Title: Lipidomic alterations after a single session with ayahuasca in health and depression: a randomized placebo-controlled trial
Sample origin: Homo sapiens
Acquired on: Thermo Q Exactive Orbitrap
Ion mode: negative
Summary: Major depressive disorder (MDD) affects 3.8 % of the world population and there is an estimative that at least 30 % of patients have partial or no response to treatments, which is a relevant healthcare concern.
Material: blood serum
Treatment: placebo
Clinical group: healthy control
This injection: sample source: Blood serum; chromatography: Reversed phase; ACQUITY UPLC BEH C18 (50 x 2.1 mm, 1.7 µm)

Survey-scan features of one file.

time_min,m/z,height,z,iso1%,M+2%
0.07,283.1915,1.1e5,-,-,-
0.08,247.0458,1.4e5,-,-,-
0.08,357.0074,1.1e5,-,-,-
0.08,285.2708,9.5e4,-,-,-
0.08,162.8390,9.1e4,-,-,-
0.09,163.0612,8.4e4,-,-,-
0.10,297.2799,1.3e5,-,-,-
0.10,289.0928,9.6e4,-,-,-
0.10,233.1026,8.9e4,-,-,-
0.11,549.0950,1.2e5,-,-,-
0.11,138.9706,1.0e5,-,-,-
0.14,174.9373,3.0e5,-,-,-
0.14,330.8416,1.2e5,-,-,-
0.14,339.3266,1.2e5,-,-,-
0.14,579.5349,1.1e5,-,-,-
0.14,272.9219,1.0e5,-,-,-
0.14,254.9112,1.0e5,-,-,-
0.14,532.8882,9.3e4,-,-,-
0.14,159.9754,8.8e4,-,-,-
0.14,165.0407,8.7e4,-,-,-
0.15,191.0197,3.9e5,-,-,-
0.15,163.0247,3.2e5,-,-,-
0.15,216.9092,2.4e5,-,-,-
0.15,268.9461,1.7e5,-,-,-
0.15,504.8568,1.6e5,-,-,-
0.15,369.3005,1.1e5,-,-,-
0.15,271.9249,9.6e4,-,-,-
0.16,125.9000,2.9e5,-,-,-
0.16,563.1108,2.5e5,-,-,-
0.16,418.9077,2.3e5,-,-,-
0.16,262.9532,1.8e5,-,-,-
0.16,252.9243,1.7e5,-,-,-
0.16,412.8402,1.4e5,-,-,-
0.16,312.7310,1.3e5,-,-,-
0.16,217.0349,1.2e5,-,-,-
0.16,147.9465,1.1e5,-,-,-
0.16,115.0036,1.0e5,-,-,-
0.16,415.2335,8.8e4,-,-,-
0.17,216.8537,1.1e5,-,-,-
0.17,239.1287,1.1e5,-,-,-
0.17,196.9763,9.7e4,-,-,-
0.17,197.9029,9.3e4,-,-,-
0.17,235.0457,8.9e4,-,-,-
0.17,211.9382,8.0e4,-,-,-
0.17,455.9112,8.0e4,-,-,-
0.19,137.8917,1.7e5,-,-,-
0.19,187.1339,8.7e4,-,-,-
0.20,196.9100,1.5e5,-,-,-
0.20,173.8286,1.1e5,-,-,-
0.20,272.8951,1.1e5,-,-,-
0.20,154.9186,1.0e5,-,-,-
0.20,241.0720,9.6e4,-,-,-
0.20,225.1133,8.7e4,-,-,-
0.20,117.0193,8.0e4,-,-,-
0.21,118.9269,1.0e5,-,-,-
0.22,117.9287,4.6e5,-,-,-
0.22,125.9000,2.6e5,-,-,-
0.22,114.9362,2.2e5,-,-,-
0.22,368.8708,1.7e5,-,-,-
0.22,176.8950,1.4e5,-,-,-
0.22,303.7651,8.9e4,-,-,-
0.23,428.8375,2.3e5,-,-,-
0.23,334.8634,1.4e5,-,-,-
0.23,232.9121,1.4e5,-,-,-
0.23,311.2953,1.2e5,-,-,-
0.23,158.9390,1.2e5,-,-,-
0.23,377.0036,8.5e4,-,-,-
0.24,135.8947,4.3e5,-,-,-
0.24,314.7287,1.5e5,-,-,-
0.24,357.1917,8.2e4,-,-,-
0.24,323.0209,8.0e4,-,-,-
0.26,301.1293,1.2e5,-,-,-
0.26,227.1289,1.1e5,-,-,-
0.26,285.2073,1.1e5,-,-,-
0.26,375.1657,1.0e5,-,-,-
0.26,286.7833,9.3e4,-,-,-
0.26,275.1135,9.2e4,-,-,-
0.26,523.8405,7.8e4,-,-,-
0.26,145.0869,7.8e4,-,-,-
0.27,125.8999,3.5e5,-,-,-
0.27,286.8986,2.0e5,-,-,-
0.28,532.8882,8.1e4,-,-,-
0.29,449.0973,1.2e5,-,-,-
0.29,229.1444,9.5e4,-,-,-
0.29,343.1758,7.8e4,-,-,-
0.30,598.8208,1.8e5,-,-,-
0.30,484.9131,9.2e4,-,-,-
0.30,167.0711,8.9e4,-,-,-
0.30,259.1552,8.7e4,-,-,-
0.30,168.0301,8.2e4,-,-,-
0.32,125.8999,2.1e5,-,-,-
0.32,369.8823,8.3e4,-,-,-
0.33,502.8332,2.5e5,1,35,-
0.34,426.8527,3.2e5,1,30,-
0.34,183.0048,9.4e4,-,-,-
0.34,433.8314,8.7e4,-,-,-
0.34,155.1077,8.6e4,-,-,-
0.34,237.9575,8.2e4,-,-,-
0.35,406.9360,3.6e5,-,-,-
0.35,350.8721,1.6e5,-,-,-
0.35,275.9712,1.6e5,-,-,-
0.35,287.0441,1.5e5,-,-,-
0.35,414.8213,1.1e5,-,-,-
0.35,165.0407,1.0e5,-,-,-
0.35,163.0613,8.1e4,-,-,-
0.36,509.8121,3.8e5,-,-,-
0.36,430.9906,3.2e5,1,30,47
0.36,490.8012,1.9e5,-,-,-
0.36,394.8631,1.7e5,-,-,-
0.36,408.9328,1.6e5,-,-,-
0.36,467.3115,1.3e5,-,-,-
0.36,172.9499,1.3e5,-,-,-
0.36,416.8675,1.2e5,-,-,-
0.36,436.8584,1.2e5,-,-,-
0.36,472.8821,1.2e5,-,-,-
0.36,175.0975,1.0e5,-,-,-
0.36,431.2283,8.8e4,-,-,-
0.38,358.9515,3.4e5,-,-,-
0.38,349.8750,2.3e5,-,-,-
0.38,360.9484,1.8e5,-,-,-
0.38,512.8383,1.8e5,-,-,-
0.38,294.9424,1.7e5,-,-,-
0.38,413.8238,1.4e5,-,-,-
0.38,273.0981,1.3e5,-,-,-
0.38,550.8596,1.2e5,-,-,-
0.38,329.1605,1.2e5,-,-,-
0.38,491.8007,1.1e5,-,-,-
0.38,250.9351,1.0e5,-,-,-
0.38,436.9286,9.7e4,-,-,-
0.39,492.8482,2.0e5,-,-,-
0.39,218.9632,1.1e5,-,-,-
0.39,213.1132,1.0e5,-,-,-
0.39,283.9708,9.1e4,-,-,-
0.40,568.8279,1.2e5,-,-,-
0.40,187.1340,9.6e4,-,-,-
0.40,331.1758,8.0e4,-,-,-
0.41,125.9000,2.4e5,-,-,-
0.41,552.7664,1.8e5,-,-,-
0.41,491.8508,1.1e5,-,-,-
0.41,504.8303,1.1e5,-,-,-
0.41,298.9658,9.7e4,-,-,-
0.41,570.8260,8.2e4,-,-,-
0.42,425.8555,2.0e5,-,-,-
0.42,511.8095,9.1e4,-,-,-
0.42,345.1553,8.3e4,-,-,-
0.42,600.8181,8.0e4,-,-,-
0.44,551.7685,2.4e5,-,-,-
0.44,472.8414,1.0e5,-,-,-
0.44,690.7103,1.0e5,-,-,-
0.44,353.8569,9.9e4,-,-,-
0.44,239.1287,9.7e4,-,-,-
0.44,297.9171,8.2e4,-,-,-
0.44,233.1028,7.7e4,-,-,-
0.45,237.9502,2.6e5,-,-,-
0.45,529.8520,1.1e5,-,-,-
0.45,247.0823,9.2e4,-,-,-
0.45,275.8796,7.9e4,-,-,-
0.45,113.0608,7.9e4,-,-,-
0.46,490.8513,3.1e5,-,-,-
0.46,450.8433,1.9e5,-,-,-
0.46,216.0087,8.7e4,-,-,-
0.47,236.9530,3.6e5,-,-,-
0.47,376.9442,2.3e5,-,-,-
0.47,688.7128,1.9e5,1,66,-
0.47,610.7893,1.4e5,-,-,-
0.47,625.8397,1.3e5,-,-,-
0.47,172.9653,1.3e5,-,-,-
0.47,296.9198,1.1e5,-,-,-
0.47,312.9062,1.1e5,-,-,-
0.47,402.9951,7.7e4,-,-,-
0.48,510.8096,3.0e5,-,-,-
0.48,629.7460,2.1e5,-,-,-
0.50,547.8628,3.2e5,1,33,-
0.50,494.8277,1.5e5,-,-,-
0.50,452.8730,1.2e5,-,-,-
0.51,550.7689,4.6e5,-,-,-
0.51,393.9040,4.5e5,1,28,-
0.51,572.8049,2.3e5,1,39,-
0.51,315.9349,1.3e5,-,-,-
0.52,230.9346,1.5e5,-,-,-
0.52,316.9254,1.3e5,-,-,-
0.52,114.9363,1.2e5,-,-,-
0.52,259.0821,1.1e5,-,-,-
0.52,167.0712,7.6e4,-,-,-
0.53,278.0006,4.4e5,-,-,-
0.53,628.7463,4.1e5,-,-,-
0.53,188.8975,3.3e5,-,-,-
0.53,451.8749,3.2e5,-,-,-
0.53,375.8937,2.6e5,-,-,-
0.53,190.8946,2.3e5,-,-,-
0.53,385.9704,2.2e5,-,-,-
0.53,356.9766,1.4e5,-,-,-
0.53,172.9656,1.3e5,-,-,-
0.53,766.6899,1.2e5,-,-,-
0.53,276.9683,1.2e5,-,-,-
0.53,357.9746,1.0e5,-,-,-
0.53,467.3131,9.9e4,-,-,-
0.53,175.9541,9.1e4,-,-,-
0.53,378.9407,9.0e4,-,-,-
0.55,433.9551,2.2e5,-,-,-
0.55,209.0670,9.9e4,-,-,-
0.55,331.1760,8.4e4,-,-,-
0.56,458.0099,1.8e5,-,-,-
0.56,470.8277,9.0e4,-,-,-
0.58,307.9931,4.0e5,-,-,-
0.58,332.8838,1.4e5,-,-,-
0.58,470.2798,9.8e4,-,-,-
0.60,141.0104,1.2e5,-,-,-
0.60,489.2475,1.2e5,-,-,-
0.62,130.9921,3.5e5,-,-,-
0.62,546.2590,2.4e5,1,32,-
0.62,134.8658,1.5e5,-,-,-
0.63,125.9001,2.3e5,-,-,-
0.63,452.0723,1.2e5,-,-,-
0.63,376.8915,9.9e4,-,-,-
0.63,654.8081,8.8e4,-,-,-
0.65,148.9701,2.1e5,-,-,-
0.65,617.7364,1.1e5,-,-,-
0.67,209.9689,4.6e5,-,-,-
0.67,255.9601,1.5e5,-,-,-
0.69,414.8866,2.4e5,1,24,-
0.69,435.8607,1.6e5,-,-,-
0.69,256.9580,1.0e5,-,-,-
0.69,534.8203,9.5e4,-,-,-
0.69,150.9888,7.8e4,-,-,-
0.70,396.9307,2.6e5,1,22,-
0.70,336.9095,2.1e5,-,-,-
0.70,474.8536,2.0e5,-,-,-
0.70,147.9629,1.2e5,-,-,-
0.72,121.9440,4.5e5,-,-,-
0.72,171.9811,2.8e5,-,-,-
0.73,368.8826,2.3e5,-,-,-
0.73,519.2398,1.9e5,-,-,-
0.74,137.8918,3.2e5,-,-,-
0.74,181.0003,2.7e5,-,-,-
0.74,330.8612,2.4e5,-,-,-
0.74,260.8733,2.3e5,-,-,-
0.74,430.9909,2.3e5,-,-,-
0.74,195.9058,1.7e5,-,-,-
0.74,503.0303,1.3e5,-,-,-
0.74,297.1702,1.3e5,-,-,-
0.74,229.1443,1.0e5,-,-,-
0.74,301.1291,9.4e4,-,-,-
0.74,378.7870,8.1e4,-,-,-
0.74,276.9312,7.7e4,-,-,-
0.75,254.8823,4.5e5,-,-,-
0.75,236.8562,3.6e5,-,-,-
0.75,192.9585,3.5e5,-,-,-
0.75,156.9156,3.4e5,-,-,-
0.75,245.0486,3.1e5,-,-,-
0.75,245.1029,2.9e5,-,-,-
0.75,270.7978,2.4e5,-,-,-
0.75,266.8039,2.4e5,-,-,-
0.75,216.9092,2.4e5,-,-,-
0.75,171.8314,2.3e5,-,-,-
0.75,292.8180,2.2e5,-,-,-
0.75,352.7734,1.8e5,-,-,-
0.75,230.9165,1.8e5,-,-,-
0.75,281.9733,1.7e5,-,-,-
0.75,178.8976,1.7e5,-,-,-
0.75,229.1079,1.5e5,-,-,-
0.75,437.1452,1.5e5,-,-,-
0.75,192.9467,1.5e5,-,-,-
0.75,141.0031,1.4e5,-,-,-
0.75,243.0872,1.4e5,-,-,-
0.75,273.0981,1.2e5,-,-,-
0.75,427.0502,1.1e5,-,-,-
0.75,243.1236,1.1e5,-,-,-
0.75,238.8912,1.0e5,-,-,-
0.75,227.1288,9.9e4,-,-,-
0.75,163.0400,7.9e4,-,-,-
0.76,176.9006,4.2e5,-,-,-
0.76,188.0353,4.2e5,-,-,-
0.76,132.9002,4.1e5,-,-,-
0.76,165.0192,4.0e5,-,-,-
0.76,136.8632,3.8e5,-,-,-
0.76,131.0349,3.7e5,-,-,-
0.76,201.1132,3.6e5,-,-,-
0.76,268.8008,3.5e5,-,-,-
0.76,152.8836,3.4e5,-,-,-
0.76,259.0280,3.1e5,-,-,-
0.76,255.0875,2.7e5,-,-,-
0.76,165.0053,2.6e5,-,-,-
0.76,189.0404,2.5e5,-,-,-
0.76,425.0529,2.2e5,-,-,-
0.76,294.8146,2.2e5,-,-,-
0.76,132.9543,2.1e5,-,-,-
0.76,150.8865,2.0e5,-,-,-
0.76,178.0508,1.9e5,-,-,-
0.76,227.0926,1.9e5,-,-,-
0.76,115.0036,1.9e5,-,-,-
0.76,199.0069,1.7e5,-,-,-
0.76,175.0610,1.6e5,-,-,-
0.76,257.1030,1.6e5,-,-,-
0.76,258.9037,1.4e5,-,-,-
0.76,194.9555,1.3e5,-,-,-
0.76,219.0874,1.3e5,-,-,-
0.76,326.7594,1.2e5,-,-,-
0.76,385.1502,1.2e5,-,-,-
0.76,287.1137,1.1e5,-,-,-
0.76,199.0611,1.1e5,-,-,-
0.76,410.7318,9.8e4,-,-,-
0.76,257.1759,9.6e4,-,-,-
0.76,259.0823,9.2e4,-,-,-
0.76,229.0715,9.1e4,-,-,-
0.77,336.8931,3.7e5,-,-,-
0.77,141.0107,3.6e5,-,-,-
0.77,269.9010,2.5e5,-,-,-
0.77,310.8383,2.5e5,-,-,-
0.77,367.1584,2.5e5,-,-,-
0.77,258.9162,2.3e5,-,-,-
0.77,344.8702,1.9e5,-,-,-
0.77,251.9806,1.9e5,-,-,-
0.77,445.2076,1.9e5,-,-,-
0.77,414.8711,1.7e5,-,-,-
0.77,220.9412,1.7e5,-,-,-
0.77,182.0320,1.6e5,-,-,-
0.77,171.0663,1.6e5,-,-,-
0.77,243.1599,1.5e5,-,-,-
0.77,239.0923,1.5e5,-,-,-
0.77,318.8316,1.5e5,-,-,-
0.77,289.1290,1.4e5,-,-,-
0.77,376.9335,1.2e5,-,-,-
0.77,345.1555,1.2e5,-,-,-
0.77,177.0403,1.2e5,-,-,-
0.77,312.8361,1.1e5,-,-,-
0.77,245.0664,1.1e5,-,-,-
0.77,351.1212,1.1e5,-,-,-
0.77,253.1444,1.0e5,-,-,-
0.77,575.2704,9.4e4,-,-,-
0.77,271.8980,9.1e4,-,-,-
0.77,371.1701,9.0e4,-,-,-
0.77,118.9420,8.3e4,-,-,-
0.77,343.1760,7.8e4,-,-,-
0.77,490.8506,7.8e4,-,-,-
0.79,469.8851,4.6e5,-,-,-
0.79,448.8458,3.4e5,-,-,-
0.79,295.9204,3.4e5,-,-,-
0.79,393.9043,2.8e5,-,-,-
0.79,406.9361,2.4e5,-,-,-
0.79,358.9513,2.0e5,-,-,-
0.79,550.7690,1.9e5,-,-,-
0.79,350.8501,1.8e5,-,-,-
0.79,369.1739,1.5e5,-,-,-
0.79,198.9754,1.4e5,-,-,-
0.79,290.8834,1.4e5,-,-,-
0.79,308.8403,1.4e5,-,-,-
0.79,372.8863,1.2e5,-,-,-
0.79,362.9816,9.9e4,-,-,-
0.79,181.0506,9.7e4,-,-,-
0.79,283.1915,9.3e4,-,-,-
0.80,185.0819,3.6e5,-,-,-
0.80,282.9481,3.5e5,-,-,-
0.80,315.1450,2.7e5,-,-,-
0.80,140.9129,2.2e5,-,-,-
0.80,267.1238,1.6e5,-,-,-
0.80,142.9097,1.5e5,-,-,-
0.80,203.0925,1.2e5,-,-,-
0.80,155.1077,7.9e4,-,-,-
0.81,213.0128,1.8e5,-,-,-
0.81,125.0431,1.3e5,-,-,-
0.82,141.0622,2.2e5,-,-,-
0.82,137.0356,1.4e5,-,-,-
0.82,159.1025,1.3e5,-,-,-
0.82,117.0557,1.3e5,-,-,-
0.82,345.0153,1.0e5,-,-,-
0.82,246.9941,1.0e5,-,-,-
0.82,212.8347,8.9e4,-,-,-
0.82,257.0517,7.8e4,-,-,-
0.84,131.0712,1.5e5,-,-,-
0.84,440.9488,1.4e5,-,-,-
0.84,146.9609,1.4e5,-,-,-
0.84,145.0869,1.0e5,-,-,-
0.84,364.9511,9.2e4,-,-,-
0.84,171.0199,8.1e4,-,-,-
0.84,227.0530,7.8e4,-,-,-
0.85,147.9629,1.8e5,-,-,-
0.85,291.0075,1.7e5,-,-,-
0.85,149.0607,1.3e5,-,-,-
0.85,263.0125,1.1e5,-,-,-
0.85,173.1182,1.0e5,-,-,-
0.85,178.0953,1.0e5,-,-,-
0.85,163.0764,8.7e4,-,-,-
0.85,329.1607,8.1e4,-,-,-
0.86,146.0459,2.3e5,-,-,-
0.86,140.9717,2.3e5,-,-,-
0.86,181.0094,1.9e5,-,-,-
0.86,311.1403,1.7e5,-,-,-
0.86,309.1707,1.4e5,-,-,-
0.86,240.9453,1.4e5,-,-,-
0.86,103.0401,1.3e5,-,-,-
0.86,214.8326,9.9e4,-,-,-
0.87,534.8200,1.1e5,-,-,-
0.87,449.1495,9.8e4,-,-,-
0.89,375.1784,4.5e5,1,18,-
0.89,269.1311,4.1e5,1,15,-
0.89,236.1053,4.1e5,-,-,-
0.89,141.0611,2.2e5,-,-,-
0.89,378.1530,2.2e5,-,-,-
0.89,221.1546,2.1e5,-,-,-
